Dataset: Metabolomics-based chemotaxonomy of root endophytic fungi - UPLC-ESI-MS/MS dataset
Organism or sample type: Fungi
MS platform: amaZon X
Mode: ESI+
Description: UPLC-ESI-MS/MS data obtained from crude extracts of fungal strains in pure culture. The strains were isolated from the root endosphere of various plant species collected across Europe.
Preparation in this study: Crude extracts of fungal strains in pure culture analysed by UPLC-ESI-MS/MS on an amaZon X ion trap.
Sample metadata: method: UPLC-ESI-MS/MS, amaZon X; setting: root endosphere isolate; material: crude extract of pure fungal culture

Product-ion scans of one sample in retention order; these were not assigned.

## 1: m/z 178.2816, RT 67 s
mz,intensity
157.950,12
158.923,100
159.979,12
169.875,5

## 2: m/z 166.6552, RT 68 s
mz,intensity
106.941,7
109.052,13
125.035,100
136.115,45
146.946,27
147.954,6
149.022,43

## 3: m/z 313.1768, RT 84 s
mz,intensity
123.134,67
150.097,37
151.131,32
161.058,40
178.971,34
211.959,29
237.121,33
239.230,34
241.022,31
248.928,32
252.013,33
252.977,65
253.898,43
265.922,100
268.188,35
270.077,37
272.217,31
284.096,78
291.837,53
293.084,71
294.304,38
295.069,74

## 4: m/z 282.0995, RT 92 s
mz,intensity
135.147,14
149.146,20
151.088,15
153.174,12
161.131,16
163.155,12
167.110,9
177.163,13
179.986,100
180.997,12
192.051,11
205.042,20
212.102,10
220.052,18
245.204,16
247.180,82
248.156,12
249.048,35
261.980,11
263.167,69
263.884,9
265.231,79

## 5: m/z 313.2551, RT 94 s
mz,intensity
109.099,67
123.067,70
125.115,27
135.130,24
161.018,28
195.132,53
221.224,23
232.803,36
233.201,45
243.053,32
253.245,30
256.751,36
257.248,52
260.053,41
273.213,27
277.179,54
282.116,29
293.014,44
293.250,27
294.052,100
295.067,40
311.225,24

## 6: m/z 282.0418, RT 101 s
mz,intensity
111.087,13
121.084,19
123.113,19
135.117,17
149.098,19
153.049,16
177.142,13
180.028,96
181.015,26
205.056,29
220.044,14
220.960,13
221.918,16
231.004,12
245.074,16
247.215,80
248.269,17
249.059,21
262.206,15
263.182,68
264.101,23
265.173,100

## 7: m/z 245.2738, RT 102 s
mz,intensity
108.147,16
119.009,8
120.062,100
135.990,6
149.053,7
154.053,8
159.110,9
183.147,7
184.897,5
189.132,5
196.999,8
199.865,6
202.819,9
205.795,25
207.980,11
217.107,58
226.056,9
226.277,8
227.169,17
228.008,7
228.800,7
229.136,11

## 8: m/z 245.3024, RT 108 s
mz,intensity
107.147,10
117.959,7
120.013,82
120.139,11
123.146,7
147.178,8
167.897,7
171.116,7
182.900,22
188.053,6
189.241,5
197.116,13
198.870,11
209.041,8
215.058,36
216.022,15
217.105,100
223.241,8
225.046,14
226.146,20
226.998,21
227.855,12

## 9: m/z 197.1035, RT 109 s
mz,intensity
108.990,76
133.084,95
135.031,100
135.990,22
166.959,58
169.080,7
172.836,72
174.865,51
176.928,38
177.983,10
178.990,42
181.010,7

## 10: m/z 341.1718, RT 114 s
mz,intensity
109.064,32
127.034,32
171.945,38
196.991,27
199.035,54
212.085,29
228.050,34
247.140,36
252.082,43
253.960,53
281.092,100
282.028,67
283.100,43
298.741,36
307.065,44
308.013,32
312.078,71
319.806,43
321.188,44
321.780,37
322.257,66
323.346,40

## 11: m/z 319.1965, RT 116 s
mz,intensity
191.084,9
203.040,11
205.012,10
215.063,8
217.009,13
218.990,8
231.030,26
248.959,8
257.143,10
258.117,10
259.030,7
265.063,6
266.988,24
283.053,90
284.099,14
290.022,8
298.869,7
299.307,40
300.134,8
300.367,10
301.077,100
302.026,11

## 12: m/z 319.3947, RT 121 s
mz,intensity
154.073,5
217.109,8
227.101,7
231.047,27
247.074,8
255.026,5
257.223,9
259.091,8
265.144,8
266.162,7
267.041,14
272.043,5
278.194,9
280.936,6
283.092,73
284.101,19
290.072,20
298.940,5
300.110,9
301.091,100
302.083,19
305.835,6
